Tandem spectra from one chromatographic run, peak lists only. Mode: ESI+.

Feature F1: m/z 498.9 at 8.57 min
- (69.8 27)
- (77.6 26)
- (83.8 20)
- (133.1 23)
- (147.1 20)
- (148.3 23)
- (159.0 100)
- (159.0 28)
- (165.1 20)
- (182.9 27)
- (184.9 21)
- (209.0 25)
- (227.0 39)
- (300.9 17)
- (319.6 19)
- (361.2 17)
- (375.3 18)
- (383.3 22)
- (441.3 18)
- (445.3 22)
- (496.3 23)
- (497.4 18)

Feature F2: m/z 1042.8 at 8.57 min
- (58.5 19)
- (76.3 21)
- (156.0 19)
- (159.0 36)
- (161.1 21)
- (226.9 100)
- (238.1 21)
- (322.2 24)
- (362.9 77)
- (363.9 19)
- (364.9 19)
- (430.9 61)
- (431.1 19)
- (498.9 27)
- (566.9 21)
- (568.5 20)
- (593.3 19)
- (685.4 32)
- (763.5 19)
- (797.7 20)
- (804.4 21)
- (913.7 21)

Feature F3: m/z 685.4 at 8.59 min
- (59.1 9)
- (113.0 10)
- (135.0 14)
- (143.7 11)
- (159.0 11)
- (293.2 10)
- (320.9 9)
- (444.4 11)
- (445.3 10)
- (568.9 10)
- (603.7 10)
- (616.5 10)
- (634.1 15)
- (650.9 10)
- (651.5 11)
- (651.9 10)
- (662.8 9)
- (682.5 10)
- (682.6 13)
- (682.8 11)
- (683.6 15)
- (685.4 100)

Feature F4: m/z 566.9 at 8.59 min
- (51.2 20)
- (55.2 15)
- (74.3 14)
- (82.9 15)
- (159.0 42)
- (179.0 16)
- (193.2 13)
- (212.7 13)
- (227.0 100)
- (228.0 29)
- (247.2 16)
- (263.1 14)
- (263.2 19)
- (302.9 15)
- (322.1 14)
- (325.8 13)
- (413.3 15)
- (522.4 14)
- (563.4 16)
- (564.4 14)
- (565.3 15)
- (566.5 14)

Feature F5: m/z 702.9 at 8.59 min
- (57.7 17)
- (61.7 19)
- (159.0 100)
- (186.9 17)
- (208.7 23)
- (214.8 17)
- (218.8 17)
- (227.0 83)
- (229.0 19)
- (362.9 40)
- (371.1 18)
- (431.3 18)
- (567.4 18)
- (602.5 18)
- (602.5 20)
- (613.6 16)
- (659.3 20)
- (683.1 17)
- (700.0 18)
- (700.6 18)
- (700.7 17)
- (702.8 19)

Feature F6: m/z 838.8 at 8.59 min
- (91.0 7)
- (99.7 8)
- (111.7 9)
- (159.0 16)
- (190.2 8)
- (204.8 8)
- (216.9 8)
- (227.0 100)
- (291.1 7)
- (295.1 8)
- (301.2 8)
- (355.2 8)
- (362.9 38)
- (430.9 21)
- (445.2 9)
- (488.9 10)
- (523.8 9)
- (567.9 9)
- (637.5 8)
- (728.8 8)
- (755.7 8)
- (809.5 8)

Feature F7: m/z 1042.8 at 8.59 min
- (58.9 15)
- (62.3 14)
- (73.1 13)
- (75.6 14)
- (116.8 13)
- (159.0 28)
- (159.0 21)
- (196.0 13)
- (210.1 14)
- (227.0 100)
- (294.9 24)
- (296.4 14)
- (362.9 27)
- (423.2 14)
- (430.9 41)
- (441.3 14)
- (505.0 18)
- (566.9 14)
- (635.5 13)
- (675.4 14)
- (702.8 14)
- (704.3 13)

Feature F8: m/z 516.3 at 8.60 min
- (108.0 18)
- (135.0 20)
- (151.8 30)
- (154.1 27)
- (159.0 34)
- (165.1 21)
- (242.9 21)
- (244.9 25)
- (245.1 24)
- (255.2 30)
- (264.9 23)
- (275.2 19)
- (277.1 27)
- (343.2 18)
- (385.2 19)
- (441.2 21)
- (455.4 18)
- (457.3 22)
- (458.4 19)
- (474.8 27)
- (511.2 26)
- (516.3 100)

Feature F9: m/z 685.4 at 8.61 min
- (123.0 13)
- (159.0 11)
- (201.0 10)
- (203.1 12)
- (267.1 10)
- (269.0 10)
- (312.9 11)
- (322.8 11)
- (322.9 11)
- (343.2 11)
- (375.3 10)
- (582.4 11)
- (626.4 10)
- (636.4 10)
- (641.0 10)
- (661.4 11)
- (663.1 14)
- (681.5 10)
- (683.5 13)
- (685.4 100)
- (685.6 18)
- (685.7 11)

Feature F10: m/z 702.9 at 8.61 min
- (80.9 12)
- (107.0 9)
- (158.9 11)
- (159.0 21)
- (165.1 12)
- (193.1 11)
- (203.9 12)
- (227.0 100)
- (249.1 11)
- (265.2 10)
- (335.2 12)
- (338.0 10)
- (363.0 11)
- (463.3 11)
- (659.3 10)
- (661.3 10)
- (698.5 10)
- (699.4 13)
- (699.5 15)
- (699.5 14)
- (700.5 10)
- (700.6 11)

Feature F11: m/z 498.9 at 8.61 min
- (81.9 26)
- (123.0 26)
- (141.0 27)
- (144.9 33)
- (153.1 34)
- (159.0 100)
- (161.0 26)
- (184.9 27)
- (193.1 34)
- (226.9 77)
- (298.9 30)
- (301.2 36)
- (320.9 57)
- (348.2 31)
- (371.2 27)
- (431.3 36)
- (432.3 29)
- (448.3 27)
- (452.3 36)
- (457.3 37)
- (496.3 28)
- (496.8 41)

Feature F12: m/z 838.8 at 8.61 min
- (47.9 23)
- (60.1 17)
- (159.0 23)
- (173.1 17)
- (181.8 18)
- (185.3 17)
- (217.1 15)
- (226.9 16)
- (227.0 100)
- (227.0 15)
- (228.0 15)
- (320.2 16)
- (362.9 54)
- (430.9 45)
- (437.3 18)
- (623.2 18)
- (627.5 16)
- (641.2 19)
- (746.2 17)
- (808.0 18)
- (836.2 20)
- (838.5 16)

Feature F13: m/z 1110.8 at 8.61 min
- (79.2 17)
- (159.0 20)
- (226.9 100)
- (228.0 22)
- (229.0 15)
- (235.1 20)
- (344.4 22)
- (362.9 55)
- (405.3 15)
- (408.2 17)
- (430.9 44)
- (437.2 30)
- (493.4 15)
- (498.9 23)
- (498.9 21)
- (565.1 18)
- (566.9 20)
- (573.9 15)
- (617.4 16)
- (736.1 22)
- (809.7 20)
- (823.6 16)

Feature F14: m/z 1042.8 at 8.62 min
- (50.1 17)
- (151.1 20)
- (159.0 20)
- (195.1 18)
- (200.4 16)
- (227.0 100)
- (227.0 18)
- (238.2 20)
- (362.9 24)
- (377.3 23)
- (385.3 18)
- (430.9 40)
- (431.9 18)
- (498.9 27)
- (566.9 19)
- (629.4 17)
- (634.9 18)
- (657.8 20)
- (752.8 18)
- (796.8 20)
- (885.6 19)
- (904.6 20)

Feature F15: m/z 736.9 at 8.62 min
- (144.0 22)
- (147.8 26)
- (159.0 65)
- (169.4 24)
- (216.9 20)
- (225.0 22)
- (226.9 100)
- (302.3 21)
- (362.9 25)
- (371.2 23)
- (380.3 31)
- (430.9 28)
- (441.2 21)
- (467.3 20)
- (533.3 20)
- (654.7 20)
- (699.5 20)
- (734.2 20)
- (734.5 21)
- (734.5 25)
- (736.5 35)
- (736.6 24)

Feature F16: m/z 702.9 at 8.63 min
- (121.9 11)
- (159.0 94)
- (163.0 10)
- (205.1 12)
- (227.0 100)
- (227.0 13)
- (361.2 10)
- (362.9 10)
- (467.3 11)
- (546.5 10)
- (554.9 12)
- (583.9 10)
- (587.4 11)
- (612.7 10)
- (633.4 10)
- (642.4 10)
- (643.5 15)
- (650.2 11)
- (670.0 10)
- (683.1 12)
- (698.9 10)
- (701.1 14)

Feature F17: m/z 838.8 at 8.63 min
- (67.0 10)
- (91.0 11)
- (149.1 10)
- (159.0 74)
- (170.2 10)
- (221.1 11)
- (227.0 100)
- (227.9 11)
- (259.2 10)
- (294.9 15)
- (298.9 11)
- (307.2 11)
- (362.9 35)
- (371.2 12)
- (430.9 23)
- (538.8 12)
- (592.8 11)
- (701.4 10)
- (750.8 10)
- (820.9 10)
- (835.6 11)
- (837.3 10)

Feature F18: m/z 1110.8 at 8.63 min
- (130.0 24)
- (159.0 23)
- (160.0 24)
- (217.1 19)
- (227.0 100)
- (227.0 24)
- (227.9 30)
- (312.0 19)
- (329.2 20)
- (362.9 47)
- (430.9 41)
- (462.3 22)
- (487.4 20)
- (498.9 42)
- (498.9 19)
- (566.9 75)
- (606.4 23)
- (750.8 26)
- (769.1 21)
- (776.9 20)
- (817.6 21)
- (1111.1 20)

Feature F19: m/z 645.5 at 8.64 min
- (100.0 53)
- (159.0 42)
- (161.1 45)
- (193.1 49)
- (205.1 56)
- (207.1 42)
- (225.0 42)
- (226.1 49)
- (245.2 43)
- (273.1 49)
- (317.1 84)
- (371.2 82)
- (446.4 50)
- (448.0 43)
- (601.0 62)
- (641.9 62)
- (642.4 42)
- (643.4 43)
- (643.5 60)
- (643.6 57)
- (643.6 67)
- (645.5 100)

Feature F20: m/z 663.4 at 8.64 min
- (157.1 42)
- (159.0 32)
- (166.1 27)
- (207.1 51)
- (227.0 54)
- (230.9 46)
- (252.9 31)
- (267.1 34)
- (383.2 28)
- (384.1 26)
- (398.9 35)
- (439.2 32)
- (441.2 34)
- (512.8 27)
- (601.4 25)
- (602.6 36)
- (639.8 25)
- (643.6 27)
- (645.6 28)
- (661.5 100)
- (663.3 26)
- (663.4 98)

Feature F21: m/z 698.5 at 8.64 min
- (84.5 22)
- (159.0 37)
- (226.9 100)
- (237.1 21)
- (292.2 24)
- (311.3 28)
- (329.2 21)
- (347.2 21)
- (430.9 22)
- (522.5 24)
- (526.3 21)
- (565.1 21)
- (576.1 31)
- (608.8 21)
- (663.9 22)
- (695.4 23)
- (695.5 22)
- (695.6 33)
- (696.0 26)
- (698.1 21)
- (698.5 31)
- (698.5 50)

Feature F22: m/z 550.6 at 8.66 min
- (149.1 11)
- (162.6 10)
- (162.9 9)
- (219.1 9)
- (226.9 10)
- (252.9 12)
- (265.1 9)
- (277.6 14)
- (298.3 20)
- (299.3 17)
- (299.4 20)
- (305.1 11)
- (329.2 12)
- (336.9 9)
- (337.2 10)
- (396.6 12)
- (434.3 10)
- (485.4 10)
- (537.9 12)
- (547.4 10)
- (550.6 100)
- (550.7 9)

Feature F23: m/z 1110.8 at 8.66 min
- (53.4 15)
- (106.5 16)
- (118.2 17)
- (148.0 18)
- (159.0 21)
- (184.9 21)
- (186.7 21)
- (227.0 100)
- (228.0 15)
- (294.9 21)
- (325.2 15)
- (351.2 18)
- (362.9 38)
- (390.3 18)
- (430.9 50)
- (432.9 18)
- (498.9 39)
- (572.2 16)
- (793.6 16)
- (841.7 18)
- (877.7 16)
- (996.8 16)

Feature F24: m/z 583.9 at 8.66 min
- (95.1 62)
- (135.0 71)
- (136.0 66)
- (157.0 52)
- (166.1 62)
- (243.1 51)
- (252.2 51)
- (284.9 58)
- (302.9 57)
- (315.1 51)
- (341.8 53)
- (342.9 56)
- (429.2 64)
- (459.3 56)
- (467.1 74)
- (527.4 51)
- (547.8 64)
- (548.4 58)
- (580.7 64)
- (581.0 58)
- (582.1 56)
- (582.4 100)

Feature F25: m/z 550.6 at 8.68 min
- (130.2 21)
- (153.6 14)
- (160.9 16)
- (162.9 17)
- (213.0 21)
- (230.9 17)
- (235.1 17)
- (250.4 17)
- (262.9 13)
- (281.2 16)
- (298.1 13)
- (298.3 30)
- (362.3 17)
- (371.2 14)
- (475.3 15)
- (516.4 18)
- (547.4 14)
- (548.3 20)
- (548.4 16)
- (548.7 16)
- (550.6 100)
- (550.7 16)

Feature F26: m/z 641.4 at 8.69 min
- (111.1 25)
- (117.1 23)
- (162.9 24)
- (234.9 23)
- (273.1 30)
- (281.1 32)
- (284.3 26)
- (287.2 22)
- (302.2 24)
- (371.2 36)
- (372.2 37)
- (420.9 31)
- (567.9 25)
- (583.5 24)
- (594.3 23)
- (597.4 25)
- (638.4 54)
- (639.4 24)
- (639.7 23)
- (641.4 100)
- (641.6 26)
- (641.6 45)

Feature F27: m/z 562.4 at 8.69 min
- (47.7 23)
- (137.1 25)
- (159.0 24)
- (165.2 28)
- (226.9 28)
- (226.9 100)
- (231.0 23)
- (252.1 23)
- (262.9 22)
- (294.1 24)
- (378.2 23)
- (427.3 22)
- (460.4 22)
- (461.4 22)
- (501.5 21)
- (515.3 20)
- (517.3 22)
- (533.4 28)
- (560.5 35)
- (560.8 20)
- (562.4 65)
- (562.5 34)

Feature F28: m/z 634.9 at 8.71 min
- (152.1 10)
- (159.0 54)
- (160.0 16)
- (163.1 11)
- (177.0 12)
- (185.1 14)
- (227.0 100)
- (237.1 11)
- (298.9 13)
- (301.2 14)
- (362.9 11)
- (364.2 13)
- (380.2 10)
- (430.9 13)
- (431.3 12)
- (491.3 11)
- (544.4 14)
- (603.4 12)
- (610.1 16)
- (631.7 15)
- (632.6 12)
- (634.8 13)

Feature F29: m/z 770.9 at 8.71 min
- (89.2 13)
- (139.1 11)
- (159.0 38)
- (160.3 13)
- (227.0 100)
- (234.2 12)
- (294.9 16)
- (307.1 12)
- (311.1 12)
- (362.9 25)
- (387.1 16)
- (391.2 11)
- (438.8 13)
- (441.3 13)
- (509.3 12)
- (581.9 12)
- (590.0 14)
- (616.6 14)
- (714.5 11)
- (754.5 11)
- (767.6 12)
- (770.7 12)

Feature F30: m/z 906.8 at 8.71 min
- (79.0 12)
- (94.7 13)
- (114.9 10)
- (120.9 11)
- (159.0 22)
- (171.1 12)
- (184.6 11)
- (214.0 12)
- (227.0 100)
- (228.0 10)
- (247.9 14)
- (303.5 11)
- (309.9 10)
- (362.9 37)
- (430.9 16)
- (434.8 11)
- (470.9 12)
- (498.9 21)
- (566.9 12)
- (729.4 10)
- (760.8 12)
- (903.6 19)

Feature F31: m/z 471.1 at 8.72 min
- (116.1 100)
- (119.9 28)
- (128.1 23)
- (135.0 43)
- (137.9 28)
- (142.1 28)
- (142.9 25)
- (159.0 30)
- (171.9 24)
- (172.1 87)
- (173.1 25)
- (174.1 27)
- (197.0 23)
- (238.1 28)
- (267.0 29)
- (288.0 23)
- (335.2 25)
- (415.2 23)
- (418.0 22)
- (469.4 27)
- (471.3 27)
- (471.4 30)

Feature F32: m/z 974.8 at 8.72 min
- (86.8 18)
- (159.0 25)
- (175.0 17)
- (218.1 17)
- (226.1 18)
- (227.0 100)
- (296.9 17)
- (346.7 18)
- (362.9 19)
- (363.9 19)
- (456.9 17)
- (465.9 20)
- (472.9 17)
- (498.9 25)
- (507.9 17)
- (570.9 17)
- (582.4 17)
- (616.6 17)
- (660.8 20)
- (701.9 18)
- (911.6 18)
- (974.6 18)

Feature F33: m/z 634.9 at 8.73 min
- (56.8 16)
- (62.1 21)
- (130.4 21)
- (135.1 18)
- (159.0 100)
- (207.4 16)
- (227.0 98)
- (228.0 19)
- (229.0 17)
- (351.2 16)
- (362.2 19)
- (362.9 18)
- (372.2 17)
- (412.8 15)
- (461.2 20)
- (597.4 19)
- (597.9 23)
- (611.4 18)
- (614.8 16)
- (615.5 17)
- (617.9 18)
- (632.4 19)

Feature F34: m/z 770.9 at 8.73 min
- (159.0 41)
- (161.0 18)
- (227.0 100)
- (275.2 15)
- (294.9 29)
- (295.0 15)
- (335.2 13)
- (362.9 34)
- (409.1 14)
- (417.5 15)
- (485.5 14)
- (517.4 13)
- (664.8 15)
- (685.6 14)
- (712.7 14)
- (739.0 16)
- (742.8 13)
- (755.5 17)
- (767.0 14)
- (767.7 20)
- (768.4 14)
- (770.9 16)

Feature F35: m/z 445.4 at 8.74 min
- (45.2 12)
- (108.2 27)
- (140.0 26)
- (155.1 16)
- (181.1 18)
- (182.0 27)
- (192.0 23)
- (205.2 21)
- (239.9 19)
- (245.1 27)
- (303.8 22)
- (308.9 34)
- (315.2 16)
- (329.2 14)
- (330.2 25)
- (345.3 19)
- (381.3 23)
- (443.2 15)
- (443.3 16)
- (443.4 13)
- (445.2 15)
- (445.4 100)

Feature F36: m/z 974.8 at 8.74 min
- (134.9 10)
- (159.0 18)
- (212.2 10)
- (226.9 100)
- (228.0 11)
- (229.0 14)
- (240.8 14)
- (244.0 12)
- (294.9 19)
- (295.9 11)
- (362.9 33)
- (363.9 15)
- (377.2 11)
- (430.9 29)
- (465.2 13)
- (498.9 21)
- (548.8 15)
- (557.5 12)
- (601.0 11)
- (660.1 12)
- (795.7 11)
- (838.6 10)

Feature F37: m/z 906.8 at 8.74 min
- (68.7 19)
- (137.3 20)
- (143.1 55)
- (159.0 20)
- (216.0 21)
- (227.0 100)
- (228.0 24)
- (271.0 21)
- (299.0 18)
- (324.6 23)
- (362.9 49)
- (364.0 23)
- (381.3 25)
- (430.9 79)
- (431.3 24)
- (479.2 20)
- (524.8 19)
- (563.4 19)
- (567.5 23)
- (603.4 21)
- (863.6 19)
- (870.9 23)

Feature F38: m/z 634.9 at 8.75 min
- (45.8 23)
- (48.5 22)
- (111.0 20)
- (121.1 21)
- (132.6 24)
- (159.0 58)
- (161.0 20)
- (177.0 20)
- (178.1 24)
- (227.0 100)
- (229.0 21)
- (267.2 24)
- (283.3 23)
- (311.3 20)
- (362.6 24)
- (433.3 23)
- (436.9 20)
- (478.0 23)
- (486.4 23)
- (530.8 23)
- (631.5 21)
- (635.1 26)

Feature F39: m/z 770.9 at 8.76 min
- (123.0 8)
- (158.9 11)
- (159.0 25)
- (184.9 7)
- (193.1 9)
- (224.4 7)
- (227.0 100)
- (228.0 10)
- (278.0 8)
- (294.9 7)
- (362.9 20)
- (385.2 8)
- (413.3 7)
- (417.4 8)
- (430.9 11)
- (431.0 9)
- (720.0 8)
- (737.0 9)
- (737.9 8)
- (746.1 8)
- (767.7 9)
- (770.7 10)

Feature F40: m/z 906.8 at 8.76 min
- (133.4 10)
- (151.1 12)
- (156.1 14)
- (159.0 20)
- (197.0 10)
- (203.1 13)
- (220.4 10)
- (227.0 100)
- (228.0 15)
- (256.5 10)
- (284.8 11)
- (294.9 11)
- (294.9 11)
- (298.9 11)
- (316.1 11)
- (343.2 12)
- (362.9 42)
- (366.9 11)
- (430.9 26)
- (525.4 12)
- (571.2 11)
- (840.0 10)

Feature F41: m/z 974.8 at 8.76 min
- (70.0 12)
- (129.1 15)
- (152.2 11)
- (153.5 12)
- (157.2 11)
- (159.0 39)
- (159.0 12)
- (173.1 12)
- (174.0 13)
- (227.0 100)
- (229.0 11)
- (247.1 11)
- (294.9 19)
- (298.9 10)
- (362.9 77)
- (398.2 11)
- (399.2 10)
- (430.9 25)
- (485.3 11)
- (498.9 13)
- (686.8 12)
- (704.6 11)

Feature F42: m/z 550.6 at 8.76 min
- (86.7 16)
- (156.1 13)
- (159.0 13)
- (193.1 15)
- (281.0 12)
- (283.1 13)
- (291.7 14)
- (298.3 19)
- (323.2 12)
- (343.0 12)
- (349.2 18)
- (413.3 15)
- (422.8 12)
- (447.3 18)
- (474.3 14)
- (502.2 12)
- (516.8 15)
- (547.5 13)
- (547.8 13)
- (550.3 12)
- (550.6 100)
- (550.7 13)

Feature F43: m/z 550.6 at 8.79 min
- (71.2 21)
- (86.4 19)
- (126.8 19)
- (128.8 20)
- (200.1 21)
- (208.9 20)
- (213.0 19)
- (228.9 22)
- (230.9 18)
- (237.5 25)
- (263.2 17)
- (298.4 66)
- (299.3 24)
- (345.2 20)
- (349.1 22)
- (444.3 16)
- (473.4 23)
- (495.8 17)
- (547.9 20)
- (550.3 16)
- (550.6 100)
- (550.7 18)

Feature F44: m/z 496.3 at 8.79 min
- (45.5 32)
- (108.5 21)
- (153.2 21)
- (158.3 20)
- (159.0 100)
- (160.0 16)
- (163.1 26)
- (192.1 20)
- (227.0 74)
- (248.9 15)
- (309.2 14)
- (312.8 18)
- (353.3 22)
- (381.3 18)
- (444.6 16)
- (451.2 23)
- (454.2 26)
- (474.8 21)
- (481.3 19)
- (494.3 16)
- (494.6 23)
- (496.3 43)

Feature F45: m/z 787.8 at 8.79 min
- (141.0 30)
- (159.0 94)
- (174.9 28)
- (186.7 29)
- (200.6 34)
- (200.9 30)
- (227.0 100)
- (233.1 49)
- (242.9 30)
- (243.9 32)
- (244.9 29)
- (263.1 30)
- (334.9 37)
- (430.9 32)
- (439.3 31)
- (442.3 32)
- (451.9 32)
- (505.3 36)
- (515.0 35)
- (784.2 29)
- (785.5 32)
- (786.2 37)

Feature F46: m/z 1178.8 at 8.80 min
- (49.9 18)
- (61.3 16)
- (151.8 18)
- (159.0 17)
- (227.0 100)
- (242.9 14)
- (259.2 15)
- (362.9 24)
- (367.1 21)
- (418.1 16)
- (422.9 15)
- (430.9 42)
- (447.9 17)
- (498.9 15)
- (566.9 16)
- (634.8 19)
- (655.9 16)
- (655.9 25)
- (697.6 17)
- (858.4 16)
- (1043.2 16)
- (1108.7 18)

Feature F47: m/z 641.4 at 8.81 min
- (77.6 45)
- (79.8 41)
- (111.8 39)
- (123.1 31)
- (159.0 59)
- (226.9 28)
- (283.3 100)
- (313.9 32)
- (319.2 41)
- (329.9 44)
- (371.2 51)
- (372.2 31)
- (409.3 36)
- (420.0 39)
- (455.4 33)
- (483.9 31)
- (501.4 29)
- (595.4 33)
- (607.4 41)
- (641.4 36)
- (641.6 62)
- (641.8 50)

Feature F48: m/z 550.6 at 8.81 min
- (122.3 20)
- (124.1 22)
- (144.9 16)
- (159.5 21)
- (183.1 19)
- (183.1 16)
- (191.0 17)
- (225.1 16)
- (228.1 16)
- (259.1 20)
- (261.0 16)
- (298.3 47)
- (299.4 19)
- (317.2 16)
- (321.2 18)
- (371.2 17)
- (475.3 19)
- (515.3 21)
- (547.3 21)
- (548.9 21)
- (550.4 17)
- (550.6 100)

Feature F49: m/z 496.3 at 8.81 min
- (50.9 15)
- (91.0 19)
- (123.0 22)
- (137.1 17)
- (151.6 24)
- (159.0 100)
- (160.0 32)
- (227.0 42)
- (234.1 21)
- (236.1 22)
- (251.1 18)
- (253.9 14)
- (259.1 16)
- (271.3 20)
- (298.9 17)
- (339.1 15)
- (435.2 24)
- (455.0 15)
- (493.3 19)
- (494.4 17)
- (496.3 16)
- (496.3 20)

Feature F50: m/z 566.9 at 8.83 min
- (72.5 11)
- (91.0 17)
- (93.0 12)
- (141.0 12)
- (159.0 100)
- (173.0 12)
- (187.6 15)
- (226.3 14)
- (227.0 40)
- (261.1 16)
- (267.0 14)
- (316.3 13)
- (359.1 11)
- (362.9 12)
- (366.8 12)
- (436.3 13)
- (521.3 11)
- (532.4 14)
- (534.8 14)
- (539.4 13)
- (564.4 13)
- (565.4 12)

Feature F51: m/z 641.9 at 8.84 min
- (86.9 42)
- (137.1 46)
- (184.9 39)
- (227.0 60)
- (242.9 49)
- (261.5 46)
- (298.9 77)
- (311.3 45)
- (371.2 100)
- (485.4 42)
- (498.2 42)
- (585.5 44)
- (600.3 45)
- (604.9 56)
- (608.6 54)
- (616.9 43)
- (639.4 61)
- (639.6 52)
- (639.7 46)
- (640.4 82)
- (641.6 59)
- (641.9 65)

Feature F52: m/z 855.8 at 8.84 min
- (159.0 58)
- (211.0 34)
- (227.0 100)
- (228.0 30)
- (245.0 29)
- (257.1 29)
- (312.9 32)
- (320.9 38)
- (325.2 36)
- (331.3 40)
- (367.2 29)
- (377.2 32)
- (391.2 36)
- (409.7 28)
- (424.8 31)
- (489.8 29)
- (499.4 37)
- (601.5 30)
- (624.8 32)
- (810.7 43)
- (851.7 30)
- (852.5 30)

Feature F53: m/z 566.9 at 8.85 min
- (72.1 40)
- (91.0 34)
- (98.9 31)
- (106.7 40)
- (127.0 28)
- (143.2 27)
- (159.0 99)
- (160.0 27)
- (162.9 29)
- (163.0 32)
- (173.6 42)
- (188.3 34)
- (226.9 100)
- (294.9 29)
- (298.9 34)
- (299.9 29)
- (310.3 33)
- (429.3 34)
- (457.9 31)
- (489.9 34)
- (564.4 29)
- (566.7 36)

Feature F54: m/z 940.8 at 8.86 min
- (106.1 30)
- (135.0 32)
- (179.1 26)
- (227.0 100)
- (243.9 32)
- (266.0 29)
- (279.2 29)
- (294.1 30)
- (315.1 27)
- (347.2 35)
- (361.2 27)
- (363.9 51)
- (371.9 29)
- (386.9 28)
- (430.9 43)
- (481.2 26)
- (542.5 29)
- (596.8 26)
- (647.0 29)
- (711.1 26)
- (744.2 26)
- (836.6 36)

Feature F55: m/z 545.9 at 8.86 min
- (46.4 54)
- (48.5 46)
- (120.2 51)
- (162.9 62)
- (189.0 53)
- (208.9 49)
- (215.1 47)
- (221.1 49)
- (247.2 45)
- (251.1 47)
- (298.4 66)
- (310.3 46)
- (316.6 42)
- (319.2 43)
- (366.3 43)
- (373.3 53)
- (528.4 42)
- (542.5 49)
- (543.4 62)
- (543.5 45)
- (544.3 46)
- (545.9 100)

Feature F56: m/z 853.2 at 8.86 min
- (98.1 39)
- (133.0 34)
- (159.0 70)
- (209.1 37)
- (227.0 100)
- (227.0 34)
- (242.9 37)
- (263.1 37)
- (264.1 34)
- (312.0 37)
- (320.9 32)
- (385.1 32)
- (403.4 32)
- (457.8 47)
- (498.9 37)
- (556.8 40)
- (566.9 34)
- (631.7 39)
- (641.6 37)
- (659.9 33)
- (783.5 37)
- (851.2 34)

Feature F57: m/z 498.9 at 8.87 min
- (75.1 16)
- (91.0 15)
- (92.0 20)
- (109.1 12)
- (130.3 16)
- (159.0 100)
- (159.2 15)
- (162.9 18)
- (205.3 14)
- (226.9 27)
- (263.1 17)
- (276.3 22)
- (298.9 15)
- (328.1 24)
- (357.3 19)
- (371.2 15)
- (399.3 12)
- (433.3 15)
- (459.3 12)
- (463.3 19)
- (496.3 21)
- (496.9 20)

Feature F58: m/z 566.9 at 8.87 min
- (59.1 14)
- (61.3 13)
- (90.4 13)
- (91.0 14)
- (92.9 15)
- (100.1 13)
- (128.3 15)
- (159.0 100)
- (160.0 15)
- (227.0 63)
- (228.0 13)
- (282.3 14)
- (368.2 13)
- (392.3 15)
- (422.9 14)
- (489.2 13)
- (497.4 24)
- (506.4 18)
- (534.3 13)
- (563.4 14)
- (564.4 15)
- (565.2 13)

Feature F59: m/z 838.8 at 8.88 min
- (153.4 9)
- (159.0 35)
- (180.1 9)
- (227.0 100)
- (228.0 16)
- (242.9 12)
- (243.9 11)
- (294.9 27)
- (362.9 26)
- (363.2 12)
- (372.4 10)
- (383.1 10)
- (424.9 12)
- (429.2 13)
- (430.9 27)
- (498.3 12)
- (559.9 11)
- (582.9 11)
- (706.6 12)
- (781.7 12)
- (836.1 10)
- (838.6 17)

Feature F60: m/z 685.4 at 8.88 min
- (60.1 29)
- (123.0 19)
- (159.0 24)
- (230.9 18)
- (320.9 19)
- (321.9 25)
- (370.9 19)
- (372.2 19)
- (487.3 18)
- (544.8 18)
- (574.4 18)
- (621.4 18)
- (634.4 22)
- (648.4 20)
- (651.4 19)
- (654.0 19)
- (669.2 28)
- (683.6 26)
- (683.6 47)
- (685.4 100)
- (685.6 18)
- (685.7 30)

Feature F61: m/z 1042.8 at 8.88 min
- (61.3 38)
- (159.0 55)
- (188.6 44)
- (218.9 68)
- (227.0 100)
- (271.0 36)
- (285.0 35)
- (352.9 39)
- (362.9 65)
- (363.9 40)
- (371.2 34)
- (379.2 33)
- (430.9 98)
- (431.0 39)
- (437.2 34)
- (506.8 43)
- (507.1 36)
- (551.3 41)
- (581.4 44)
- (681.0 38)
- (685.5 37)
- (797.4 36)

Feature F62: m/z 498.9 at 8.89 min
- (70.8 15)
- (84.7 13)
- (87.4 16)
- (91.0 13)
- (122.1 12)
- (141.0 13)
- (146.8 14)
- (159.0 100)
- (160.0 14)
- (175.1 13)
- (223.3 18)
- (227.0 16)
- (248.9 12)
- (249.9 18)
- (301.2 12)
- (320.9 16)
- (332.9 15)
- (333.3 12)
- (391.2 14)
- (417.5 14)
- (452.9 14)
- (496.3 14)

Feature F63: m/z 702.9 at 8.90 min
- (86.1 14)
- (91.0 11)
- (148.2 12)
- (159.0 70)
- (188.0 10)
- (227.0 100)
- (294.9 28)
- (362.9 17)
- (363.9 10)
- (375.7 13)
- (430.9 11)
- (451.9 12)
- (522.2 11)
- (559.4 11)
- (670.5 11)
- (671.0 11)
- (671.4 11)
- (676.5 13)
- (699.5 17)
- (700.6 12)
- (701.0 19)
- (702.6 17)

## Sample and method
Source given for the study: Actinomyces
Acquired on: maXis
Study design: Fractions of extracts from 39 marine-derived actinomycete bacterial strains were analysed by LC-MS for natural product discovery. Solvent blanks are interspersed between samples. No experimental comparison is designed.
Dataset: ICBG Stuffs Upload
Tags: proteomics
